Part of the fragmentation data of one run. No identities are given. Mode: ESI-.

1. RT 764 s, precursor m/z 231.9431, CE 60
strong (>30%): 61.987

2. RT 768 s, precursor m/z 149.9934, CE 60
strong (>30%): 61.987 65.357 72.216 76.833 93.249 124.346

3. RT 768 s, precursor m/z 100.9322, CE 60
strong (>30%): 99.924
medium (5-30%): 100.925 100.932 100.960

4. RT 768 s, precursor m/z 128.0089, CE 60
strong (>30%): 54.519 74.207 82.371 86.381 92.344

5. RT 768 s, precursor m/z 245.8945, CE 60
strong (>30%): 61.987

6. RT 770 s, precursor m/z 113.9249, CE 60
strong (>30%): 97.930
medium (5-30%): 113.925

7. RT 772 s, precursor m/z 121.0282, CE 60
strong (>30%): 61.987 67.572 92.345

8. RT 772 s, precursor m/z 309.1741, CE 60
strong (>30%): 79.956 96.959
medium (5-30%): 95.951
weak (<5%): 70.928 75.992 121.078 189.242 223.027 242.205

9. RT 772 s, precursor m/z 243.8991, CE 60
strong (>30%): 61.987
weak (<5%): 119.922

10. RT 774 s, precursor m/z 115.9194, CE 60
strong (>30%): 99.924
medium (5-30%): 100.924 115.919

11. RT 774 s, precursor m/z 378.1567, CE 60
strong (>30%): 96.959
medium (5-30%): 61.987 79.956 149.902

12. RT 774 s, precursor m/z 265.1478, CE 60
strong (>30%): 96.959
medium (5-30%): 79.956 116.927
weak (<5%): 95.951 99.924

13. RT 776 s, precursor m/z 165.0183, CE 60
strong (>30%): 66.008
medium (5-30%): 74.883 89.924 117.918 121.029

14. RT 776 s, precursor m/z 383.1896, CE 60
strong (>30%): 99.924 116.927
medium (5-30%): 61.987 115.919
weak (<5%): 100.925 100.932 109.928 118.883 192.143 377.876

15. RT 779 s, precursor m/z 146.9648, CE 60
strong (>30%): 61.987

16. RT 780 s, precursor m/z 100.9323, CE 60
strong (>30%): 100.932
medium (5-30%): 83.929

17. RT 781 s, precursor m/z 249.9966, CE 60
strong (>30%): 61.987 92.343
medium (5-30%): 123.813 135.206 231.436
weak (<5%): 51.244 56.824 57.396 77.093 241.598

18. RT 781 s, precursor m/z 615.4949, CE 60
strong (>30%): 61.987
medium (5-30%): 180.202 200.809 249.885 312.913 521.367 597.639
weak (<5%): 108.010 199.949

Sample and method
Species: Rattus norvegicus
Acquired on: Thermo Q Exactive Orbitrap
Sample: material: feces; health: CCl4-induced liver fibrosis; time: 2 weeks; treatment: Rhododendron molle extract; chromatography: Reversed phase; ACQUITY UPLC HSS T3 (100 x 2.1mm, 1.8um)
Title: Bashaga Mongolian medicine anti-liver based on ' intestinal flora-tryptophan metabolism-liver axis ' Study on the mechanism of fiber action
